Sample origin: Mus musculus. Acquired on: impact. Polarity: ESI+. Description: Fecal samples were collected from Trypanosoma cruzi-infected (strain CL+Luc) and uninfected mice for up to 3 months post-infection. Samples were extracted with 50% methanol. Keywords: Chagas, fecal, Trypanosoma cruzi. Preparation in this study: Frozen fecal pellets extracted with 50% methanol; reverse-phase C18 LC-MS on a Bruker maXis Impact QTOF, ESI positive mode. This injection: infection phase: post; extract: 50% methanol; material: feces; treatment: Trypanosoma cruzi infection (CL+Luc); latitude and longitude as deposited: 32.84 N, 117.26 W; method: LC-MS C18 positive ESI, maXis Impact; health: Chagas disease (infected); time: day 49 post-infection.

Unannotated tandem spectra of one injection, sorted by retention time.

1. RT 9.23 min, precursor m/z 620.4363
617.3907 ... 20; 581.3531 ... 31; 558.0214 ... 40;
541.0060 ... 23; 540.0067 ... 100; 505.3321 ... 23;
477.9858 ... 65; 475.9927 ... 28; 455.9878 ... 27;
447.2918 ... 27; 407.2348 ... 21; 389.2553 ... 31;
313.2002 ... 20; 175.1368 ... 35; 157.1258 ... 46;
117.0948 ... 69; 99.0840 ... 25; 87.0488 ... 25

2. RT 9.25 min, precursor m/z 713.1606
711.4464 ... 39; 711.1273 ... 29; 710.1066 ... 35;
698.4664 ... 29; 698.1228 ... 38; 621.4196 ... 39;
505.3352 ... 49; 447.2825 ... 35; 389.2539 ... 34;
177.1153 ... 51; 175.1371 ... 36; 166.0932 ... 29;
157.1254 ... 35; 133.0908 ... 57; 117.0950 ... 100;
115.0788 ... 57; 99.0838 ... 39; 89.0652 ... 29

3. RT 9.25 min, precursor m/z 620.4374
618.3967 ... 16; 581.3508 ... 20; 563.3727 ... 16;
558.0151 ... 51; 540.0061 ... 100; 505.3317 ... 34;
477.9899 ... 29; 475.9962 ... 19; 455.9872 ... 20;
447.2937 ... 29; 407.2296 ... 20; 389.2525 ... 23;
349.1886 ... 22; 175.1352 ... 29; 157.1266 ... 17;
133.0892 ... 36; 117.0956 ... 63; 89.0641 ... 16

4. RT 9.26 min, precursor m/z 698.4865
696.7230 ... 53; 696.4653 ... 90; 696.2187 ... 92;
695.9662 ... 67; 695.7703 ... 87; 695.4653 ... 61;
695.4405 ... 58; 463.2867 ... 43; 405.2493 ... 39;
233.1793 ... 40; 177.1156 ... 71; 175.1371 ... 59;
157.1262 ... 48; 133.0907 ... 84; 117.0957 ... 100;
99.0840 ... 67; 89.0644 ... 54; 87.0489 ... 44

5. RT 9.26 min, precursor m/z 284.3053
266.2878 ... 100; 228.8986 ... 41; 140.1444 ... 44;
97.1086 ... 54; 85.0898 ... 47; 84.0868 ... 57;
83.0898 ... 57

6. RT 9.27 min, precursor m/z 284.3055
266.2860 ... 100; 98.1016 ... 30; 97.1025 ... 52;
84.0861 ... 98; 83.0908 ... 31; 70.0709 ... 39

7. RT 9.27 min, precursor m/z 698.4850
696.9686 ... 31; 696.7230 ... 31; 696.4669 ... 100;
696.2183 ... 79; 695.9597 ... 27; 695.7728 ... 40;
695.4511 ... 44; 683.4563 ... 27; 644.4330 ... 26;
644.0910 ... 37; 233.1756 ... 27; 177.1161 ... 28;
175.1372 ... 43; 133.0908 ... 49; 117.0960 ... 55;
115.0782 ... 31; 99.0855 ... 29; 89.0642 ... 26

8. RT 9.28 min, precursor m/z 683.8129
681.7703 ... 59; 681.4542 ... 46; 681.4257 ... 46;
681.0980 ... 56; 680.7626 ... 57; 680.4621 ... 36;
628.7661 ... 37; 447.2912 ... 53; 389.2483 ... 37;
233.1784 ... 48; 175.1376 ... 97; 157.1257 ... 63;
133.0894 ... 71; 117.0951 ... 100; 115.0794 ... 41;
108.0903 ... 37; 99.0850 ... 56; 87.0486 ... 39

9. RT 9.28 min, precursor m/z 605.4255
603.4124 ... 48; 563.3720 ... 37; 505.3353 ... 47;
479.2851 ... 42; 447.2966 ... 50; 421.2434 ... 31;
403.2428 ... 28; 389.2533 ... 50; 363.2016 ... 35;
175.1377 ... 40; 157.1271 ... 38; 133.0891 ... 45;
117.0952 ... 100; 115.0793 ... 26; 108.0896 ... 35;
99.0842 ... 42; 89.0644 ... 34; 87.0484 ... 38

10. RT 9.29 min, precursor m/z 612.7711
611.0657 ... 17; 610.7336 ... 47; 610.6436 ... 38;
610.3946 ... 100; 610.1461 ... 60; 610.0611 ... 85;
609.8937 ... 48; 563.3805 ... 19; 541.3436 ... 18;
505.3316 ... 18; 447.2954 ... 44; 389.2539 ... 44;
331.2089 ... 18; 305.1602 ... 28; 175.1366 ... 36;
117.0951 ... 33; 89.0627 ... 19; 87.0490 ... 22

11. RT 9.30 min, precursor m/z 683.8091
681.9624 ... 42; 681.7297 ... 39; 681.4432 ... 95;
681.0975 ... 72; 680.7672 ... 83; 628.7624 ... 38;
233.1803 ... 49; 177.1132 ... 43; 175.1371 ... 70;
166.0941 ... 36; 157.1261 ... 44; 133.0896 ... 78;
117.0948 ... 100; 115.0800 ... 60; 108.0907 ... 45;
99.0847 ... 47; 89.0642 ... 74; 87.0487 ... 46

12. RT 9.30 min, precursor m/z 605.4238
603.4086 ... 54; 563.3769 ... 51; 551.3417 ... 38;
537.3266 ... 72; 505.3326 ... 44; 447.2921 ... 82;
389.2541 ... 62; 363.2001 ... 37; 331.2127 ... 40;
313.2011 ... 41; 175.1363 ... 90; 157.1262 ... 51;
151.0879 ... 39; 133.0892 ... 49; 117.0945 ... 100;
115.0797 ... 49; 99.0838 ... 39; 87.0488 ... 37

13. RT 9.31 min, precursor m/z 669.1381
667.3950 ... 58; 666.7594 ... 38; 666.4133 ... 74;
666.0922 ... 84; 389.2535 ... 56; 377.2158 ... 33;
349.1833 ... 42; 233.1741 ... 35; 177.1164 ... 43;
175.1362 ... 75; 157.1266 ... 75; 133.0895 ... 100;
117.0950 ... 86; 115.0780 ... 35; 108.0878 ... 36;
99.0857 ... 57; 89.0649 ... 37; 87.0497 ... 51

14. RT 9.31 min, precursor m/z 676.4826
674.7734 ... 16; 674.4380 ... 39; 674.1069 ... 81;
673.7712 ... 96; 673.4377 ... 100; 654.7727 ... 7;
654.4389 ... 7; 620.4070 ... 10; 393.2076 ... 7;
389.2519 ... 9; 233.1798 ... 8; 177.1163 ... 9;
175.1352 ... 13; 133.0901 ... 15; 117.0950 ... 23;
115.0796 ... 14; 89.0644 ... 14; 87.0491 ... 13

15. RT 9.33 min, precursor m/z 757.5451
737.5016 ... 26; 698.7959 ... 46; 698.4626 ... 58;
698.1248 ... 26; 621.4159 ... 30; 563.3801 ... 47;
505.3327 ... 48; 447.2943 ... 57; 389.2507 ... 35;
233.1802 ... 30; 177.1167 ... 31; 175.1355 ... 56;
157.1266 ... 38; 133.0892 ... 38; 117.0950 ... 100;
115.0793 ... 27; 99.0846 ... 34; 87.0490 ... 35

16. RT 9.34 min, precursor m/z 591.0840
589.3887 ... 50; 588.6327 ... 63; 588.3889 ... 88;
588.1288 ... 92; 587.8865 ... 56; 563.3770 ... 36;
551.3359 ... 37; 505.3340 ... 56; 503.3263 ... 29;
447.2962 ... 79; 389.2581 ... 37; 377.2170 ... 41;
313.2016 ... 32; 175.1351 ... 57; 117.0956 ... 100;
115.0806 ... 37; 108.0913 ... 38; 87.0493 ... 43

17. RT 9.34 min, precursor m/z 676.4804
674.7729 ... 21; 674.4411 ... 53; 674.1044 ... 65;
673.7691 ... 100; 673.4363 ... 88; 654.7695 ... 26;
654.4346 ... 31; 654.1048 ... 20; 549.3461 ... 19;
447.2977 ... 19; 233.1767 ... 17; 177.1158 ... 19;
175.1366 ... 29; 157.1257 ... 19; 117.0958 ... 49;
115.0792 ... 31; 99.0851 ... 23; 87.0489 ... 23

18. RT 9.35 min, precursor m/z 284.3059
266.2886 ... 100; 140.1499 ... 19; 98.1030 ... 25;
97.1050 ... 20; 95.0909 ... 34; 84.0862 ... 61;
83.0909 ... 45; 70.0721 ... 49; 69.0762 ... 20

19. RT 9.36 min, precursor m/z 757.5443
737.5071 ... 41; 698.7974 ... 37; 698.4617 ... 45;
698.1303 ... 43; 679.4637 ... 30; 621.4191 ... 38;
563.3766 ... 58; 505.3399 ... 64; 447.2942 ... 63;
389.2521 ... 45; 331.2115 ... 31; 233.1796 ... 29;
175.1366 ... 89; 157.1265 ... 35; 117.0950 ... 100;
115.0801 ... 30; 99.0853 ... 38; 87.0495 ... 29

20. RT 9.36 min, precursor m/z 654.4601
652.4195 ... 43; 652.0670 ... 32; 651.7457 ... 44;
651.4168 ... 62; 505.3281 ... 32; 447.2935 ... 47;
410.2597 ... 34; 393.2155 ... 36; 391.2332 ... 33;
233.1788 ... 36; 175.1364 ... 47; 157.1263 ... 59;
133.0918 ... 63; 117.0962 ... 100; 115.0795 ... 58;
108.0906 ... 46; 99.0841 ... 58; 87.0492 ... 53

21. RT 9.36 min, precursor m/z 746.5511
744.8473 ... 100; 737.5015 ... 13; 679.4594 ... 16;
622.4223 ... 8; 621.4189 ... 16; 563.3782 ... 19;
505.3358 ... 21; 448.2967 ... 8; 447.2951 ... 25;
389.2526 ... 23; 331.2122 ... 9; 313.1990 ... 8;
233.1781 ... 14; 186.1284 ... 8; 175.1368 ... 18;
157.1262 ... 13; 117.0950 ... 22; 115.0790 ... 8

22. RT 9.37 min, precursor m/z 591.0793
589.4133 ... 46; 588.6363 ... 26; 588.3895 ... 43;
588.1350 ... 86; 587.8823 ... 40; 563.3850 ... 24;
505.3339 ... 60; 447.2900 ... 34; 389.2521 ... 62;
380.2567 ... 30; 377.2155 ... 30; 375.2028 ... 25;
331.2151 ... 29; 233.1810 ... 29; 175.1336 ... 45;
157.1281 ... 29; 117.0954 ... 100; 99.0832 ... 40

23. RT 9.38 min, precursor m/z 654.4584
651.7496 ... 31; 651.4167 ... 39; 625.3796 ... 40;
621.4194 ... 32; 509.2979 ... 33; 505.3390 ... 50;
451.2527 ... 30; 447.2874 ... 36; 389.2512 ... 43;
349.1881 ... 29; 175.1374 ... 69; 157.1281 ... 36;
133.0887 ... 41; 117.0950 ... 100; 115.0793 ... 46;
99.0844 ... 43; 89.0644 ... 45; 87.0488 ... 33

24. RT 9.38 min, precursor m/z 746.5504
744.8474 ... 100; 737.4996 ... 11; 680.4613 ... 7;
679.4631 ... 16; 621.4191 ... 18; 563.3773 ... 20;
505.3366 ... 28; 447.2944 ... 28; 389.2523 ... 24;
371.2415 ... 7; 331.2143 ... 8; 313.2012 ... 8;
233.1788 ... 8; 186.1263 ... 8; 175.1366 ... 17;
157.1259 ... 9; 117.0948 ... 24; 115.0797 ... 8

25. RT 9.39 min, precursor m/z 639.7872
638.1884 ... 35; 637.9354 ... 43; 637.6849 ... 93;
637.4291 ... 100; 637.0721 ... 27; 636.7394 ... 33;
636.4149 ... 29; 636.1614 ... 30; 447.2944 ... 49;
389.2532 ... 31; 233.1764 ... 32; 175.1359 ... 62;
157.1266 ... 36; 133.0911 ... 32; 117.0954 ... 87;
115.0797 ... 37; 108.0913 ... 41; 87.0486 ... 43

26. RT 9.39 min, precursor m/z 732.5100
729.4836 ... 31; 729.0013 ... 39; 678.1091 ... 29;
572.5311 ... 40; 555.5234 ... 38; 554.5146 ... 86;
505.3366 ... 30; 282.2816 ... 50; 233.1771 ... 33;
175.1369 ... 77; 166.1332 ... 32; 157.1262 ... 42;
117.0947 ... 100; 115.0794 ... 32; 108.0901 ... 68;
99.0855 ... 36; 89.0644 ... 25; 87.0490 ... 41

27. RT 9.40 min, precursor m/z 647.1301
645.4872 ... 16; 645.4227 ... 15; 645.0903 ... 39;
644.7527 ... 67; 644.4171 ... 100; 644.0864 ... 86;
621.4141 ... 22; 563.3711 ... 17; 476.3007 ... 14;
447.2861 ... 32; 389.2547 ... 25; 233.1791 ... 21;
175.1376 ... 23; 157.1273 ... 19; 133.0894 ... 21;
117.0953 ... 41; 99.0862 ... 21; 87.0488 ... 18

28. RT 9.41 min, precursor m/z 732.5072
729.4896 ... 43; 728.9957 ... 37; 678.4504 ... 27;
678.1063 ... 25; 554.5161 ... 52; 505.3364 ... 30;
447.2926 ... 29; 389.2478 ... 36; 233.1779 ... 33;
175.1365 ... 80; 166.1323 ... 23; 157.1256 ... 45;
133.0894 ... 40; 117.0944 ... 100; 115.0791 ... 45;
108.0906 ... 49; 99.0852 ... 50; 87.0486 ... 38

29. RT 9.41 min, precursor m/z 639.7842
637.9346 ... 61; 637.6766 ... 90; 637.4294 ... 95;
636.4175 ... 41; 581.3498 ... 41; 505.3392 ... 42;
447.2867 ... 33; 407.2265 ... 31; 389.2512 ... 40;
233.1785 ... 35; 175.1367 ... 69; 157.1263 ... 45;
133.0886 ... 43; 117.0954 ... 100; 115.0808 ... 33;
108.0902 ... 58; 99.0851 ... 41; 87.0493 ... 39

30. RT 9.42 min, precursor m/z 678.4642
654.7737 ... 43; 654.4402 ... 79; 654.0999 ... 76;
621.4119 ... 36; 563.3833 ... 29; 505.3347 ... 39;
462.2828 ... 30; 447.2985 ... 46; 437.2390 ... 36;
389.2534 ... 29; 233.1754 ... 33; 175.1379 ... 57;
157.1239 ... 32; 133.0912 ... 39; 132.1046 ... 33;
117.0942 ... 100; 115.0797 ... 31; 99.0835 ... 29

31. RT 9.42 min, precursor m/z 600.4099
598.3841 ... 44; 581.0638 ... 54; 505.3330 ... 89;
448.3006 ... 45; 447.2952 ... 94; 409.2640 ... 46;
403.2473 ... 35; 389.2499 ... 45; 371.2440 ... 39;
361.1810 ... 36; 331.2080 ... 40; 175.1344 ... 60;
157.1256 ... 53; 117.0949 ... 100; 115.0792 ... 46;
99.0835 ... 59; 89.0646 ... 46; 81.0379 ... 44

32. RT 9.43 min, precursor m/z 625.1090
623.0309 ... 16; 622.0289 ... 100; 621.4222 ... 3;
558.0185 ... 4; 540.0056 ... 11; 477.9930 ... 5;
475.9947 ... 3; 455.9879 ... 3; 447.2946 ... 2;
393.9716 ... 3; 389.2549 ... 3; 175.1367 ... 4;
157.1262 ... 2; 133.0899 ... 3; 117.0947 ... 7;
115.0789 ... 2; 99.0845 ... 2; 87.0472 ... 2

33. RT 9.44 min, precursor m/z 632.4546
630.4177 ... 30; 630.0787 ... 61; 629.7458 ... 100;
629.4128 ... 93; 505.3333 ... 37; 454.2822 ... 27;
447.2912 ... 46; 409.2691 ... 30; 389.2521 ... 45;
313.2008 ... 26; 305.1560 ... 20; 233.1770 ... 26;
175.1360 ... 26; 157.1244 ... 29; 133.0877 ... 29;
117.0951 ... 69; 115.0803 ... 28; 87.0491 ... 30

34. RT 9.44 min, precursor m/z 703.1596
701.1047 ... 45; 700.7844 ... 66; 700.4454 ... 91;
700.1205 ... 66; 697.4293 ... 35; 683.4576 ... 36;
648.7656 ... 36; 648.4413 ... 34; 391.2320 ... 50;
233.1779 ... 41; 184.0763 ... 100; 177.1152 ... 41;
175.1363 ... 86; 157.1263 ... 58; 133.0892 ... 98;
117.0950 ... 83; 115.0780 ... 48; 99.0846 ... 56

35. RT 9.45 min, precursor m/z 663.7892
661.4415 ... 56; 660.4449 ... 64; 660.1980 ... 59;
640.4249 ... 39; 640.0956 ... 50; 639.7624 ... 78;
639.4244 ... 61; 621.4189 ... 45; 563.3720 ... 50;
505.3290 ... 45; 447.2924 ... 100; 440.2684 ... 42;
411.2485 ... 39; 389.2534 ... 72; 175.1337 ... 70;
132.1057 ... 40; 117.0939 ... 71; 87.0488 ... 44

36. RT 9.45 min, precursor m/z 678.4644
675.4192 ... 31; 654.7713 ... 45; 654.4336 ... 86;
654.1056 ... 69; 625.0887 ... 58; 624.7482 ... 78;
621.4261 ... 45; 563.3750 ... 32; 491.3069 ... 30;
389.2431 ... 38; 233.1780 ... 33; 175.1365 ... 62;
157.1252 ... 37; 132.1071 ... 36; 117.0948 ... 100;
99.0867 ... 52; 89.0633 ... 29; 87.0486 ... 40

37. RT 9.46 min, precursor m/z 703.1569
701.4252 ... 47; 700.7802 ... 68; 700.4573 ... 100;
700.1130 ... 62; 653.4069 ... 49; 648.7622 ... 68;
463.2913 ... 51; 381.2303 ... 43; 184.0773 ... 92;
177.1162 ... 58; 175.1363 ... 97; 157.1254 ... 50;
133.0905 ... 88; 117.0943 ... 89; 115.0800 ... 50;
99.0846 ... 87; 89.0635 ... 62; 87.0483 ... 83

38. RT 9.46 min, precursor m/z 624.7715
623.0319 ... 18; 622.0292 ... 100; 621.4188 ... 4;
595.3713 ... 2; 563.3762 ... 4; 558.0149 ... 4;
541.0087 ... 3; 540.0047 ... 12; 537.3238 ... 3;
505.3336 ... 2; 477.9918 ... 4; 447.2930 ... 6;
389.2528 ... 4; 175.1363 ... 6; 157.1249 ... 4;
117.0951 ... 6; 89.0643 ... 2; 87.0494 ... 3

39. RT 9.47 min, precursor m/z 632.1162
630.4120 ... 30; 630.0770 ... 60; 629.7412 ... 100;
629.4073 ... 68; 610.4099 ... 32; 595.3588 ... 29;
512.3284 ... 34; 505.3322 ... 35; 454.2841 ... 30;
447.2927 ... 67; 421.2385 ... 29; 389.2509 ... 51;
363.1997 ... 34; 351.2248 ... 28; 186.1273 ... 51;
175.1355 ... 59; 117.0950 ... 65; 87.0489 ... 28

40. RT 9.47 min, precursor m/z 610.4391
551.3391 ... 36; 505.3393 ... 50; 493.2995 ... 42;
447.2926 ... 67; 435.2624 ... 45; 389.2505 ... 59;
377.2144 ... 49; 319.1757 ... 33; 175.1365 ... 52;
157.1252 ... 61; 157.1090 ... 33; 133.0892 ... 39;
117.0940 ... 100; 115.0794 ... 42; 108.0898 ... 62;
99.0844 ... 38; 89.0644 ... 43; 87.0473 ... 50

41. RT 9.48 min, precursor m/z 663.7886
661.6643 ... 28; 661.4507 ... 83; 660.1924 ... 42;
640.0860 ... 27; 639.7535 ... 42; 639.4241 ... 56;
610.4184 ... 26; 610.0716 ... 32; 563.3780 ... 42;
505.3334 ... 34; 447.2928 ... 36; 389.2525 ... 37;
175.1363 ... 63; 157.1250 ... 30; 133.0892 ... 79;
117.0946 ... 100; 99.0841 ... 58; 87.0491 ... 26

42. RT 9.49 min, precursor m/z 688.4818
686.4426 ... 29; 686.1031 ... 35; 685.9702 ... 35;
685.7728 ... 52; 685.7151 ... 46; 685.4517 ... 100;
685.2109 ... 75; 684.9684 ... 61; 419.2680 ... 28;
377.2215 ... 28; 175.1356 ... 37; 157.1258 ... 45;
133.0906 ... 45; 117.0948 ... 90; 115.0803 ... 30;
108.0893 ... 31; 89.0633 ... 37; 87.0487 ... 30

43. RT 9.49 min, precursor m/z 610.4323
563.3737 ... 39; 551.3331 ... 35; 545.3641 ... 35;
505.3307 ... 51; 493.2965 ... 51; 447.2942 ... 73;
435.2566 ... 50; 389.2515 ... 95; 377.2160 ... 68;
233.1762 ... 43; 175.1370 ... 89; 157.1257 ... 42;
137.1104 ... 35; 133.0899 ... 61; 117.0944 ... 100;
115.0775 ... 40; 108.0899 ... 50; 99.0854 ... 50

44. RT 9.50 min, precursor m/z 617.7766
615.7370 ... 46; 615.4047 ... 67; 615.0667 ... 83;
614.7343 ... 100; 540.0056 ... 62; 505.3336 ... 30;
490.3192 ... 26; 477.9897 ... 28; 461.2905 ... 26;
447.2941 ... 72; 435.2595 ... 26; 409.2680 ... 35;
389.2516 ... 45; 380.2513 ... 27; 175.1366 ... 65;
133.0905 ... 28; 117.0948 ... 69; 115.0787 ... 31

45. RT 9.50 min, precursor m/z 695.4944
693.7921 ... 27; 693.4533 ... 77; 693.1196 ... 100;
692.7789 ... 55; 692.4424 ... 13; 674.1144 ... 13;
673.7859 ... 18; 673.4494 ... 13; 639.7589 ... 20;
639.4232 ... 18; 389.2531 ... 14; 177.1158 ... 13;
175.1367 ... 22; 157.1258 ... 16; 133.0898 ... 18;
117.0950 ... 35; 99.0860 ... 16; 89.0639 ... 22

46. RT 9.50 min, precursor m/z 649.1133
647.4260 ... 37; 629.4227 ... 33; 625.4200 ... 30;
625.0849 ... 61; 624.7505 ... 93; 621.4036 ... 32;
563.3707 ... 38; 505.3330 ... 69; 447.2906 ... 60;
389.2483 ... 69; 233.1790 ... 35; 175.1371 ... 42;
157.1274 ... 40; 133.0907 ... 41; 117.0951 ... 100;
115.0807 ... 48; 99.0853 ... 34; 87.0486 ... 42

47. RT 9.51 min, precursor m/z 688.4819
686.1035 ... 21; 685.9729 ... 25; 685.7161 ... 50;
685.4611 ... 100; 685.2144 ... 55; 684.9592 ... 49;
669.4029 ... 21; 447.2956 ... 28; 437.2413 ... 19;
393.2118 ... 20; 233.1768 ... 29; 175.1353 ... 48;
157.1258 ... 21; 133.0904 ... 25; 117.0952 ... 59;
115.0798 ... 23; 99.0838 ... 30; 87.0490 ... 27

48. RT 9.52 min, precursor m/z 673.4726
671.9360 ... 100; 671.4331 ... 34; 671.0912 ... 37;
670.9534 ... 35; 670.7594 ... 41; 670.4515 ... 30;
505.3322 ... 25; 493.2979 ... 24; 447.2956 ... 35;
233.1751 ... 24; 175.1377 ... 41; 157.1262 ... 51;
133.0901 ... 42; 117.0940 ... 45; 115.0797 ... 28;
99.0852 ... 30; 89.0637 ... 30; 87.0490 ... 35

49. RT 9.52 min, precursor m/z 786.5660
766.5082 ... 54; 766.1724 ... 43; 737.5040 ... 39;
732.4863 ... 45; 727.1384 ... 45; 679.4597 ... 65;
621.4220 ... 73; 563.3770 ... 62; 505.3370 ... 55;
447.2964 ... 71; 389.2532 ... 59; 331.2141 ... 37;
233.1784 ... 40; 186.1282 ... 40; 175.1362 ... 100;
157.1248 ... 48; 157.1090 ... 45; 117.0949 ... 88

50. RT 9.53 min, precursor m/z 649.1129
647.4368 ... 34; 625.0942 ... 32; 624.7475 ... 43;
621.4148 ... 38; 563.3803 ... 35; 505.3282 ... 46;
447.2892 ... 41; 439.2736 ... 25; 409.2656 ... 21;
389.2536 ... 36; 233.1767 ... 26; 177.1161 ... 21;
175.1361 ... 51; 157.1262 ... 25; 133.0901 ... 38;
117.0950 ... 100; 115.0784 ... 25; 99.0858 ... 23

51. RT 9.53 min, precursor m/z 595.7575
565.3566 ... 36; 563.3705 ... 34; 505.3371 ... 44;
449.2728 ... 66; 448.2947 ... 32; 447.2980 ... 78;
429.2859 ... 27; 391.2309 ... 41; 389.2536 ... 63;
333.1943 ... 38; 175.1347 ... 39; 157.1273 ... 35;
142.9415 ... 100; 137.1127 ... 36; 117.0944 ... 82;
115.0796 ... 48; 108.0898 ... 31; 87.0484 ... 29

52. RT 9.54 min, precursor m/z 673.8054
672.1847 ... 100; 671.9344 ... 72; 671.0851 ... 22;
670.9537 ... 24; 670.7049 ... 36; 670.4500 ... 25;
505.3311 ... 34; 447.2886 ... 31; 410.2570 ... 22;
389.2501 ... 25; 175.1350 ... 57; 157.1270 ... 37;
133.0898 ... 43; 117.0955 ... 70; 115.0786 ... 34;
108.0900 ... 25; 99.0845 ... 31; 89.0646 ... 30

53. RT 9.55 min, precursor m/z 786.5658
766.8407 ... 45; 766.5082 ... 88; 766.1694 ... 69;
737.4978 ... 61; 679.4642 ... 63; 621.4141 ... 79;
563.3757 ... 74; 505.3303 ... 59; 447.2967 ... 100;
389.2537 ... 74; 331.2116 ... 34; 233.1775 ... 44;
186.1270 ... 37; 175.1376 ... 52; 157.1261 ... 32;
157.1080 ... 30; 117.0943 ... 82; 115.0805 ... 44

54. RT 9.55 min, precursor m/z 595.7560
592.3840 ... 23; 563.3771 ... 44; 505.3349 ... 48;
449.2700 ... 28; 447.2920 ... 45; 429.2771 ... 29;
389.2488 ... 54; 333.1935 ... 23; 331.2146 ... 22;
313.2018 ... 22; 175.1349 ... 38; 157.1263 ... 36;
142.9420 ... 100; 117.0961 ... 70; 115.0791 ... 53;
108.0899 ... 30; 99.0853 ... 24; 87.0485 ... 48

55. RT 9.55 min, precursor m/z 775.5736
737.5029 ... 55; 717.8129 ... 32; 679.4624 ... 61;
621.4189 ... 83; 563.3779 ... 72; 505.3345 ... 95;
447.2946 ... 95; 389.2544 ... 100; 331.2114 ... 36;
313.2009 ... 29; 233.1765 ... 49; 186.1268 ... 27;
175.1359 ... 60; 157.1255 ... 32; 157.1078 ... 30;
117.0954 ... 100; 115.0797 ... 29; 99.0845 ... 35

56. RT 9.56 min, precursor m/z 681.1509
679.4562 ... 55; 679.1073 ... 41; 678.7733 ... 59;
678.4427 ... 100; 678.1059 ... 93; 659.4393 ... 32;
659.1095 ... 52; 658.7750 ... 34; 505.3350 ... 36;
469.2953 ... 31; 447.2882 ... 39; 440.2652 ... 29;
411.2481 ... 33; 393.2141 ... 31; 389.2502 ... 44;
175.1380 ... 43; 133.0899 ... 36; 117.0952 ... 75

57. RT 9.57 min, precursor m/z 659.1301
656.7516 ... 30; 656.0807 ... 32; 639.3963 ... 32;
621.4215 ... 33; 595.3763 ... 32; 581.3539 ... 30;
563.3727 ... 34; 505.3351 ... 30; 465.2669 ... 31;
447.2995 ... 34; 175.1359 ... 83; 157.1263 ... 44;
133.0905 ... 67; 117.0958 ... 100; 115.0806 ... 56;
108.0917 ... 44; 99.0854 ... 41; 87.0490 ... 54

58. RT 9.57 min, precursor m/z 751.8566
737.5046 ... 31; 697.7955 ... 31; 697.4572 ... 53;
563.3799 ... 31; 505.3304 ... 36; 447.2909 ... 40;
233.1790 ... 33; 177.1181 ... 35; 175.1364 ... 78;
157.1263 ... 51; 137.1103 ... 47; 133.0886 ... 45;
117.0954 ... 100; 115.0791 ... 74; 108.0892 ... 52;
99.0846 ... 32; 89.0643 ... 39; 87.0490 ... 38

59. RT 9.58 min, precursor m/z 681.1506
679.4541 ... 82; 678.7766 ... 99; 678.4448 ... 89;
678.1089 ... 100; 659.4391 ... 59; 659.1040 ... 67;
658.7700 ... 76; 621.4249 ... 48; 505.3334 ... 49;
469.2905 ... 56; 447.2930 ... 75; 440.2695 ... 68;
411.2500 ... 52; 393.2076 ... 46; 389.2517 ... 65;
175.1360 ... 54; 133.0901 ... 47; 117.0957 ... 83

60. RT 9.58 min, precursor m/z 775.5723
751.8326 ... 44; 737.4979 ... 50; 679.4630 ... 61;
621.4198 ... 67; 563.3788 ... 81; 505.3370 ... 81;
448.2976 ... 31; 447.2953 ... 100; 389.2545 ... 78;
313.2021 ... 34; 233.1786 ... 39; 186.1269 ... 44;
175.1365 ... 89; 157.1247 ... 31; 157.1083 ... 31;
117.0949 ... 94; 115.0794 ... 44; 87.0492 ... 29

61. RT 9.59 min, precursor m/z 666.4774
664.4330 ... 48; 664.1025 ... 64; 663.7670 ... 78;
663.4314 ... 100; 662.9651 ... 26; 563.3706 ... 25;
505.3319 ... 43; 447.2882 ... 48; 407.2288 ... 20;
389.2459 ... 49; 359.0307 ... 20; 349.1861 ... 22;
175.1361 ... 48; 133.0907 ... 27; 117.0949 ... 49;
115.0794 ... 23; 99.0862 ... 21; 87.0500 ... 21

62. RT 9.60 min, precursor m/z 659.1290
639.3912 ... 38; 581.3555 ... 40; 563.3798 ... 45;
523.3128 ... 40; 505.3351 ... 58; 491.3154 ... 33;
465.2706 ... 40; 447.2949 ... 74; 421.2443 ... 34;
389.2522 ... 53; 349.1853 ... 33; 233.1769 ... 41;
175.1366 ... 73; 157.1260 ... 45; 133.0906 ... 51;
117.0946 ... 100; 108.0904 ... 46; 87.0481 ... 47

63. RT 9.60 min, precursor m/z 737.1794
735.5017 ... 60; 734.4780 ... 45; 683.4476 ... 28;
683.1202 ... 48; 682.7908 ... 44; 505.3309 ... 28;
496.3329 ... 36; 438.2902 ... 37; 409.2726 ... 48;
233.1769 ... 33; 175.1363 ... 49; 157.1246 ... 57;
144.0811 ... 30; 133.0894 ... 49; 117.0955 ... 100;
115.0805 ... 39; 99.0850 ... 33; 87.0493 ... 46

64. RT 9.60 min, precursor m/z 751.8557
737.4931 ... 26; 737.1541 ... 27; 736.8201 ... 32;
697.4575 ... 34; 621.4217 ... 27; 563.3776 ... 37;
505.3388 ... 40; 447.2854 ... 28; 233.1777 ... 40;
177.1177 ... 32; 175.1364 ... 79; 157.1259 ... 36;
133.0891 ... 39; 117.0951 ... 100; 115.0793 ... 39;
108.0899 ... 35; 99.0845 ... 33; 87.0491 ... 36

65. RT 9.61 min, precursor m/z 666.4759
664.4406 ... 43; 664.1027 ... 44; 663.7646 ... 64;
663.4346 ... 100; 662.9573 ... 30; 644.7665 ... 27;
644.4291 ... 40; 644.1021 ... 43; 621.4142 ... 39;
563.3677 ... 38; 505.3263 ... 44; 447.2878 ... 70;
389.2513 ... 49; 177.1160 ... 28; 175.1361 ... 38;
157.1257 ... 33; 133.0896 ... 30; 117.0948 ... 55

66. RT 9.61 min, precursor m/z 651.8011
650.1732 ... 91; 649.9224 ... 65; 649.7596 ... 45;
649.4268 ... 81; 649.1873 ... 45; 649.0949 ... 66;
648.9417 ... 68; 648.7581 ... 65; 648.6877 ... 100;
648.4362 ... 57; 505.3311 ... 23; 483.3050 ... 22;
447.2950 ... 31; 396.2471 ... 24; 389.2527 ... 30;
233.1775 ... 22; 175.1369 ... 38; 117.0951 ... 71

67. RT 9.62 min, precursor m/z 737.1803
735.5003 ... 70; 734.4781 ... 31; 722.4838 ... 32;
683.1169 ... 36; 682.7856 ... 39; 447.2883 ... 47;
439.2747 ... 33; 438.2840 ... 31; 380.2486 ... 34;
233.1754 ... 34; 175.1373 ... 67; 157.1245 ... 39;
133.0899 ... 59; 117.0949 ... 100; 115.0809 ... 37;
99.0846 ... 35; 89.0624 ... 32; 87.0484 ... 68

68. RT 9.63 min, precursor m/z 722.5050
720.4906 ... 29; 720.2239 ... 32; 720.1323 ... 43;
719.7941 ... 56; 719.7229 ... 30; 719.4641 ... 56;
668.4400 ... 31; 668.1130 ... 43; 435.2552 ... 26;
233.1776 ... 28; 177.1153 ... 34; 175.1355 ... 69;
157.1251 ... 33; 133.0901 ... 68; 117.0942 ... 100;
115.0774 ... 26; 99.0850 ... 38; 89.0645 ... 40

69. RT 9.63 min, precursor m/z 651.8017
650.1757 ... 58; 649.9196 ... 40; 649.4303 ... 59;
649.1841 ... 40; 649.0920 ... 46; 648.9385 ... 62;
648.7593 ... 54; 648.6877 ... 100; 648.4341 ... 31;
505.3342 ... 39; 483.3061 ... 24; 454.2839 ... 26;
447.2926 ... 48; 389.2500 ... 31; 367.2225 ... 24;
175.1363 ... 26; 133.0894 ... 23; 117.0955 ... 43

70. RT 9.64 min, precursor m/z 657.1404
655.1050 ... 10; 654.7692 ... 18; 654.4344 ... 52;
654.0989 ... 98; 653.7656 ... 100; 653.4260 ... 27;
621.4224 ... 9; 563.3792 ... 13; 505.3370 ... 15;
483.3103 ... 10; 454.2844 ... 9; 447.2960 ... 11;
389.2510 ... 15; 363.2019 ... 8; 175.1360 ... 16;
157.1236 ... 8; 133.0908 ... 8; 117.0949 ... 17

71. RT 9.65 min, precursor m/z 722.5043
719.8082 ... 42; 719.4659 ... 75; 668.4449 ... 71;
668.1160 ... 68; 667.4502 ... 51; 621.4152 ... 44;
512.3254 ... 46; 447.2916 ... 56; 432.2716 ... 44;
177.1166 ... 50; 175.1358 ... 66; 157.1269 ... 57;
133.0914 ... 51; 117.0950 ... 100; 115.0793 ... 85;
99.0835 ... 59; 89.0641 ... 42; 87.0486 ... 68

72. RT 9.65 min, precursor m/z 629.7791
628.1589 ... 100; 627.9098 ... 67; 626.9248 ... 17;
626.6782 ... 18; 563.3768 ... 11; 505.3343 ... 11;
493.3017 ... 12; 447.2928 ... 17; 435.2592 ... 14;
389.2504 ... 13; 377.2175 ... 12; 233.1772 ... 15;
175.1361 ... 22; 157.1262 ... 12; 117.0947 ... 29;
115.0807 ... 14; 108.0903 ... 12; 87.0486 ... 14

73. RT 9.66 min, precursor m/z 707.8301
705.7850 ... 37; 705.4622 ... 63; 705.1212 ... 59;
704.7852 ... 61; 681.4481 ... 37; 463.2887 ... 42;
461.2916 ... 40; 447.2899 ... 45; 421.2489 ... 37;
366.2283 ... 35; 177.1144 ... 35; 175.1351 ... 82;
157.1254 ... 65; 133.0904 ... 66; 117.0939 ... 100;
115.0801 ... 35; 99.0846 ... 56; 87.0484 ... 51

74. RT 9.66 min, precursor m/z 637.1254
635.4155 ... 53; 635.0894 ... 53; 634.7529 ... 60;
634.4180 ... 100; 634.0809 ... 95; 505.3364 ... 50;
490.8124 ... 42; 490.3155 ... 39; 461.2919 ... 47;
447.2934 ... 74; 432.2726 ... 59; 403.2506 ... 42;
389.2540 ... 78; 377.2165 ... 44; 319.1777 ... 41;
175.1368 ... 44; 133.0895 ... 50; 117.0948 ... 97
